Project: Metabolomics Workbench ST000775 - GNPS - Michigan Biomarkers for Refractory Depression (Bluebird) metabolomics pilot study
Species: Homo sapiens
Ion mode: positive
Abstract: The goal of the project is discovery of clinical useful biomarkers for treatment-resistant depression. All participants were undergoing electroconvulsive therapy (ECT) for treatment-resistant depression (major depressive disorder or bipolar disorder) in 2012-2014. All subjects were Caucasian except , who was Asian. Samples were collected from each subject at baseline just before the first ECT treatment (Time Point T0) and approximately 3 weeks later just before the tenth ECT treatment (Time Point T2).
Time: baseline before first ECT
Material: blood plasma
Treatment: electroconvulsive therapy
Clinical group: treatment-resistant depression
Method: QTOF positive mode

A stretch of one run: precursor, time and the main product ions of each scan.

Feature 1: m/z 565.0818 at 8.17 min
strong (>30%): 371.0537
medium (5-30%): 195.0362 310.9960 329.0071 565.0845
weak (<5%): 353.0450

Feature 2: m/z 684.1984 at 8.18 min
strong (>30%): 429.0875 684.2006
medium (5-30%): 221.0847 341.0167 355.0692
weak (<5%): 147.0655 207.0312 266.9998 281.0518 295.1057 359.0301 400.9846 445.1158 489.0545

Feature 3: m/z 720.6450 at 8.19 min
strong (>30%): 720.6479
medium (5-30%): 100.1137 184.0777 579.5293 603.5881 621.6014 660.5000
weak (<5%): 83.0869 262.2488 319.2038 321.2071 322.2133 339.2187 602.5808 603.6084 605.5402 660.4692 718.2891

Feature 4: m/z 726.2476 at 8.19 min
strong (>30%): 59.0633 453.3315 467.3602 537.4842 643.5643 644.5404
medium (5-30%): 59.0721 427.0108 428.0108 439.3317 439.3495 537.5267 543.4786 593.5146 622.0328 644.4865 644.5170 709.4843

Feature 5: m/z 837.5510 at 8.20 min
strong (>30%): 643.5218 654.6118 778.6032
medium (5-30%): 217.0171 837.5536

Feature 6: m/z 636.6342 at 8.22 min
strong (>30%): 636.6401
medium (5-30%): 59.0635 337.2723 339.2885 601.5165 618.6145 619.5383
weak (<5%): 250.2493 252.2672 264.2698 472.9836 578.5811 600.6033 601.5666 634.5804

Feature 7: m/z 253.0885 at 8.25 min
strong (>30%): 59.0636 116.9688 195.0373
medium (5-30%): 134.9800 253.0899

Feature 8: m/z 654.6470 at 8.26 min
strong (>30%): 637.2975 654.6421
medium (5-30%): 59.0634 581.2365
weak (<5%): 184.0753 339.2822 525.1838 595.0316 596.6025 619.5623 636.6284 636.6439 637.3461

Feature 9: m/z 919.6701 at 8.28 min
strong (>30%): 837.6755 919.6741
medium (5-30%): 654.6136 778.6004

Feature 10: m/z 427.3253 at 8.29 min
strong (>30%): 427.3239
medium (5-30%): 162.9474 222.0204 264.2694 418.3198
weak (<5%): 104.1078 118.9244 136.9327 180.9540 184.0747 232.9926 240.0301 262.2465 262.9843 295.2089 406.3427 418.3593 418.8192

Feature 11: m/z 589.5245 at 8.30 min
strong (>30%): 59.0641 589.5240
medium (5-30%): 369.3516 370.3518
weak (<5%): 150.1367 161.1339 195.0614 395.0804 572.3555

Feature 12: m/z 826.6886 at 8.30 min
strong (>30%): 778.6047 815.6935
medium (5-30%): 184.0736 654.6097 816.6928

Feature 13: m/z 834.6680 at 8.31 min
strong (>30%): 834.6655
medium (5-30%): 632.6268
weak (<5%): 184.0720 361.2733 392.3899 474.3672 518.8561 614.6190 633.6273 651.5397 693.6100 776.6472 794.5668 805.1305 805.6348 815.6870 815.7194 831.9906

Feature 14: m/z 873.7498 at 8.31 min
strong (>30%): 815.6918
medium (5-30%): 184.0737 873.7465

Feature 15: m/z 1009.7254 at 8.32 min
strong (>30%): 815.6957
medium (5-30%): 184.0737 1009.7233

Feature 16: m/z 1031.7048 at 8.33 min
strong (>30%): 837.6758
medium (5-30%): 778.6021 1031.7069
weak (<5%): 654.6123

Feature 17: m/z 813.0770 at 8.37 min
strong (>30%): 264.2678 632.6298 794.6817
medium (5-30%): 184.0730 614.6191 633.6337 650.6430 795.6851
weak (<5%): 282.2794 616.6348

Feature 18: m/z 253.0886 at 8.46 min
strong (>30%): 59.0638 116.9691 195.0365
medium (5-30%): 134.9782 253.0894
weak (<5%): 88.9380 114.9530 152.9901

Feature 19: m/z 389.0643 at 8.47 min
strong (>30%): 195.0366
medium (5-30%): 116.9690 371.0548 389.0627
weak (<5%): 134.9794

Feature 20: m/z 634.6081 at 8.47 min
strong (>30%): 262.2543 616.5973 634.6070
medium (5-30%): 264.2689 280.2662 598.5844

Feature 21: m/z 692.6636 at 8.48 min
strong (>30%): 692.6605
medium (5-30%): 59.0634 657.5567 674.6483
weak (<5%): 147.1342 280.2628 298.2754 397.3440 454.4012 577.5026 593.5945 616.5903 630.6201 657.3489 657.6040 675.5344 675.5583 675.5839

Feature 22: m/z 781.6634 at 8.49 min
strong (>30%): 781.6572
medium (5-30%): 59.0643 721.5264 721.5786 722.4755 746.6177
weak (<5%): 377.2426 404.3293 405.3189 563.4566 597.4871 598.4825 619.5408 630.6152 661.4943 661.5185 720.5901 764.6417

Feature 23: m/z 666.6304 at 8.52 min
strong (>30%): 339.2868 367.3187 631.5595
medium (5-30%): 648.6236 649.5689
weak (<5%): 341.3049 369.3479

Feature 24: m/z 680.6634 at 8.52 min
strong (>30%): 680.6627
medium (5-30%): 59.0637 604.6056 663.4510
weak (<5%): 264.2693 381.2966 383.3159 463.3738 495.2700 519.4409 551.3212 581.6057 607.3910 621.0373 622.6146 670.6085 678.4994

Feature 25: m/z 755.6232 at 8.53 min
strong (>30%): 670.6058 755.6199
medium (5-30%): 59.0620 693.5695
weak (<5%): 604.5958 622.5738 622.6111 640.5687 656.6671 670.6683 673.5867 693.5884 695.5251 696.4948 697.5946 737.6703 738.6251 753.1968

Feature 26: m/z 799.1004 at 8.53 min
strong (>30%): 217.0181 411.0453
medium (5-30%): 587.0546 605.0739 799.0979
weak (<5%): 393.0349

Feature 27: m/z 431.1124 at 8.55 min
strong (>30%): 195.0359 237.0826
medium (5-30%): 116.9687 431.1158
weak (<5%): 134.9801

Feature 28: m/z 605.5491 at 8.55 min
strong (>30%): 217.0176 236.2364 264.2682 265.2706 587.5989
medium (5-30%): 237.2395 250.2564 251.2592 252.2658 253.2713 282.2809 283.2830 411.0422 575.5897 587.5714
weak (<5%): 83.0854 255.2515 335.1700

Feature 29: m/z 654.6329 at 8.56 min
strong (>30%): 654.6299
medium (5-30%): 619.5667 636.6213
weak (<5%): 264.2657 282.2701 339.2901 355.2790 355.3230 381.2973 383.3148 409.3222 549.4933 581.2363 618.6046 619.5407 637.3150 637.5641 645.5940

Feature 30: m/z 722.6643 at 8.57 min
strong (>30%): 369.3480 605.6016 623.6209
medium (5-30%): 59.0627 100.1127 236.2341 264.2675 265.2705 319.2315 337.2387 587.5975 604.5945 607.5620 622.6213 687.5841 705.4896
weak (<5%): 161.1301 662.4805

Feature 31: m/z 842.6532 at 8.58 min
strong (>30%): 184.0735 195.0363
medium (5-30%): 116.9678 784.5872
weak (<5%): 185.0753 630.6060 648.5620 782.6058 824.6839

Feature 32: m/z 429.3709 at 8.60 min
strong (>30%): 371.0521 429.3686
medium (5-30%): 116.9675 163.1112 165.0915 195.0352 383.3316
weak (<5%): 149.0957 177.0900 191.1035 193.0236 205.1201 219.1354 237.0825 268.9478 328.9971 353.0400 411.3590

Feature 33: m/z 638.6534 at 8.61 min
strong (>30%): 339.2915 603.5324 620.6210
medium (5-30%): 59.0622 278.2858 279.2890 509.1741 602.5983 602.6191 621.3145 621.5421
weak (<5%): 265.2741 280.2940 283.2656 298.3059 580.5955

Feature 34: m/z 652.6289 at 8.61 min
strong (>30%): 617.5414 634.6238
medium (5-30%): 59.0627 262.2517 263.2572 313.2799 339.2867 340.3734 353.3106 379.3275 607.6169 616.6288
weak (<5%): 264.2635 309.2790 607.6396 635.3795

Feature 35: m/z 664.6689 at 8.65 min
strong (>30%): 664.6667
medium (5-30%): 59.0631 646.6326
weak (<5%): 262.2573 266.2822 278.2810 279.2870 280.2893 297.2995 606.6011 606.6266 608.3875 628.6300 629.5450 647.5401

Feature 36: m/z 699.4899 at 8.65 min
strong (>30%): 699.4880
medium (5-30%): 369.3489 579.5298 601.5155
weak (<5%): 120.9673 175.1476 253.2487 295.2249 370.3516 370.3652 429.2369 579.4996 579.5751 663.6491 664.5693 664.6081 681.6461 697.2214

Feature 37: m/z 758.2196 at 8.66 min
strong (>30%): 758.2186
medium (5-30%): 184.0719 281.0496 341.0156 355.0670 415.0332 429.0880 503.1042
weak (<5%): 147.0648 207.0317 221.0826 266.9995 295.1010 299.0609 326.9667 359.0269 741.2092 755.7795

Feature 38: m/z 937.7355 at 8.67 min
strong (>30%): 793.6271 852.6721 852.6977 875.6611 877.5812 879.6674 879.6981
medium (5-30%): 59.0632 658.5978 659.6032 668.5774 743.5000 879.7200 880.6757 919.7640 919.7939

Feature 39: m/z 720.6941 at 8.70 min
strong (>30%): 720.6893
medium (5-30%): 59.0629 579.5356 633.6393
weak (<5%): 184.0667 195.0347 266.2851 267.2823 278.2910 536.9995 605.5384 605.5639 615.6279 632.6230 644.6192 644.6520 662.6326 703.5436

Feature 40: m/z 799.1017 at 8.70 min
strong (>30%): 217.0186 411.0463 605.0720
medium (5-30%): 587.0585 799.1044
weak (<5%): 393.0366

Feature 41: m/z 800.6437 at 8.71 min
strong (>30%): 800.6521
medium (5-30%): 184.0737 195.0361 217.0165 411.0489 412.0515 413.0586 738.4459 740.5909 782.6431
weak (<5%): 116.9704 218.0205 659.6362 696.5959 740.5687 741.5891 765.5350 798.0851

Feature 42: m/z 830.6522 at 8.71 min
strong (>30%): 184.0731 195.0361
medium (5-30%): 116.9676 770.5947
weak (<5%): 185.0746 369.3505 636.6362 828.0560

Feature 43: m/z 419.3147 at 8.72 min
strong (>30%): 71.0885 149.0229 195.0390 293.1738 314.9856 333.0177 384.3107
medium (5-30%): 57.0706 127.1426 127.1508 177.0883 178.9856 199.1648 272.0417 272.9829 275.1691 315.0640 337.1148

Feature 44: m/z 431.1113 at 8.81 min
strong (>30%): 195.0351 237.0827
medium (5-30%): 116.9686 431.1148
weak (<5%): 134.9792

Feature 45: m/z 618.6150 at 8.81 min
strong (>30%): 618.6115
medium (5-30%): 250.2517 264.2684 600.6016
weak (<5%): 236.2389 252.2676 268.2626 282.2797 354.3775 370.3501 370.3617 588.6133 600.6352

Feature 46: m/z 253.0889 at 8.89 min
strong (>30%): 59.0636 116.9689 195.0363
medium (5-30%): 134.9784 253.0883
weak (<5%): 114.9524 152.9894

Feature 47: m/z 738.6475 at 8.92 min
strong (>30%): 633.6348 639.6448
medium (5-30%): 264.2667 265.2704 580.5319 603.6333 615.6183 620.6350 621.6321 632.6334 638.6370 650.6400 651.6481 694.5891 703.5628
weak (<5%): 100.1130 451.3029 694.6110

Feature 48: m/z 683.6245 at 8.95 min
strong (>30%): 383.3188 384.3204 385.3484 386.3521 409.3269 410.3339 578.5213 665.6570 672.6271
medium (5-30%): 59.0624 437.3638 438.3560 524.4771 550.4843 577.5207 606.5622 648.6068 666.4442

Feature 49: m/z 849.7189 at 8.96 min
strong (>30%): 59.0640 550.4841 576.4905 655.6498 745.5136 789.5737
medium (5-30%): 184.0749 549.4921 552.5029 575.4963 604.5396 672.6424 787.5507 789.4361 789.5234 790.5891 791.6543 832.7637

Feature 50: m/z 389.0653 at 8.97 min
strong (>30%): 195.0366
medium (5-30%): 116.9690 371.0547 389.0644
weak (<5%): 134.9787

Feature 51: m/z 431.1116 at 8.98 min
strong (>30%): 195.0352 237.0824
medium (5-30%): 116.9679 431.1115

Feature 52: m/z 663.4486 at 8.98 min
strong (>30%): 551.3240 607.3802 645.6282 663.4520
medium (5-30%): 262.2546 268.3066 340.3674 383.1558 383.3249 439.1866 439.2065 495.2459 495.2679
weak (<5%): 59.0614 265.2727 387.2609 605.0558 605.4499

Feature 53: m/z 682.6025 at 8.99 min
strong (>30%): 385.3445 523.4678 682.6019
medium (5-30%): 367.3330 383.3128 409.3290 437.3713 497.2641 577.5173 609.3906 647.6091 664.6465 665.4624
weak (<5%): 203.1792 265.2538 437.3535 647.5884 664.6808

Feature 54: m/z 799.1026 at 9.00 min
strong (>30%): 217.0182 411.0457 605.0682
medium (5-30%): 587.0609 799.0975

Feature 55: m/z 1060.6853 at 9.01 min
strong (>30%): 411.0443 672.6206 866.6520
medium (5-30%): 217.0171
weak (<5%): 670.4730 672.6895 807.6531 866.7806

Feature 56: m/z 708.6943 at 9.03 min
strong (>30%): 708.6934
medium (5-30%): 59.0634 411.3479 435.3469 549.4872 632.6334
weak (<5%): 264.2716 385.3447 407.3170 409.3356 437.3612 463.3780 521.4659 575.5017 603.5425 609.6398 650.6428 706.4205

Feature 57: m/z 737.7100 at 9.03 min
strong (>30%): 632.6301 650.6453
medium (5-30%): 59.0633 264.2677 579.5330 614.6089 614.6378 630.6126 638.6488 702.5742 720.5210 737.7064
weak (<5%): 439.3701 571.4763 638.6212 720.5734 720.5866 720.6160

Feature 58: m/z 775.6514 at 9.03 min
strong (>30%): 715.4495 775.6472
medium (5-30%): 59.0627 658.6443 658.6826
weak (<5%): 184.0700 195.0359 445.2081 632.6193 640.6402 676.6412 676.6740 716.4719

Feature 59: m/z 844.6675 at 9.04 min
strong (>30%): 195.0363 844.6757
medium (5-30%): 184.0739 786.6003
weak (<5%): 116.9684 237.0828 632.6360 784.5657

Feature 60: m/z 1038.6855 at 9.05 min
strong (>30%): 195.0353 371.0587 389.0645 844.6693 985.7329 985.7646 1021.8296 1038.6836
medium (5-30%): 282.2776 310.3077 311.3217 445.3569 614.5644 844.7009 934.5941 978.6528 1003.7797 1020.7962

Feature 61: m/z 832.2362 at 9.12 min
strong (>30%): 832.2358
medium (5-30%): 281.0512 355.0692
weak (<5%): 184.0733 221.0847 266.9979 341.0138 400.9877 415.0352 429.0855 503.1037 577.1177 600.5096 649.5215 772.6097 773.4993 773.5343 815.1864

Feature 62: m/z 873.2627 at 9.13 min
strong (>30%): 873.2609
medium (5-30%): 59.0629 195.0363
weak (<5%): 116.9665 184.0735 575.5002 576.4963 599.4872 768.6283 786.5926 813.1423 813.4461 813.6168 814.6831 815.6663 815.6860 815.7101 870.4379

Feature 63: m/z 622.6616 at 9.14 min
strong (>30%): 268.2998 604.6382
medium (5-30%): 282.3170 286.3110 354.3737
weak (<5%): 340.3580

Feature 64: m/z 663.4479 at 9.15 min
strong (>30%): 628.6221 663.4523
medium (5-30%): 195.0353 383.1365 439.2262 495.2557 495.2818 551.3195 551.3394 607.3928 645.6251 645.6480 646.6325
weak (<5%): 369.3459 426.0999 469.3711 607.3706 646.6199

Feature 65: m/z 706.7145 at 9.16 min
strong (>30%): 671.5966 706.7130
medium (5-30%): 59.0635 339.2910 369.3546 407.3502 629.5448 647.5615 686.6313
weak (<5%): 184.0734 311.2515 339.2686 385.3466 671.6527 688.6665 689.6097 689.6458 689.7002

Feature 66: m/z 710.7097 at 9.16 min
strong (>30%): 493.4240 710.7014
medium (5-30%): 59.0631 411.3441 439.3753 465.3950 467.4070 521.4538 623.6512
weak (<5%): 264.2657 269.3073 605.6372 605.6594 623.6849 647.6371 652.6558 665.6709 708.4399

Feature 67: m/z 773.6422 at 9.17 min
strong (>30%): 773.6308
medium (5-30%): 184.0718 688.6487 755.6866 755.7239
weak (<5%): 59.0625 195.0381 236.2342 264.2693 369.1236 431.4377 474.4604 475.4862 572.4708 688.6805 691.5602 691.6104 713.5764

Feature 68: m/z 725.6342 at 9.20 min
strong (>30%): 725.6334
medium (5-30%): 59.0632
weak (<5%): 195.0356 531.2686 542.4815 542.4984 646.6558 665.4521 666.4815 666.5037 707.6686 708.5297 708.5861 723.3497

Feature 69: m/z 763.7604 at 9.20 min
strong (>30%): 646.6455
medium (5-30%): 264.2686 628.6367 664.6616 763.7588
weak (<5%): 184.0730 282.2778

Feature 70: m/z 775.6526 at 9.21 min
strong (>30%): 715.4611 775.6442
medium (5-30%): 184.0756 445.1996 658.6417
weak (<5%): 59.0630 264.2694 463.2060 494.4958 495.4929 658.6716 676.6734 690.6747 713.8705 715.5684 757.5529

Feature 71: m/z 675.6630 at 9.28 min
strong (>30%): 360.3505 640.6221
medium (5-30%): 638.5762 641.6898 642.0646 642.2823 642.4750 642.6690 658.6351 675.6611
weak (<5%): 281.2838 641.7200 641.9238 642.1102 642.8585 642.8826

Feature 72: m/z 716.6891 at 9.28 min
strong (>30%): 59.0637 716.6890
medium (5-30%): 640.6237
weak (<5%): 360.3496

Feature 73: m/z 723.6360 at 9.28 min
strong (>30%): 723.6302
medium (5-30%): 59.0641 369.3510 424.3932 521.4531 550.4795 608.5469 636.6639 706.4949 706.5251
weak (<5%): 522.4800 564.5170 663.4540 663.4789 664.6281 681.6398 688.6241 721.2875

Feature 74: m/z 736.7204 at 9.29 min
strong (>30%): 439.3791 491.4094 519.4412 547.4685
medium (5-30%): 437.3625 463.3767 465.3917 493.4238 521.4601 549.4846 575.5030
weak (<5%): 603.5322 701.5803
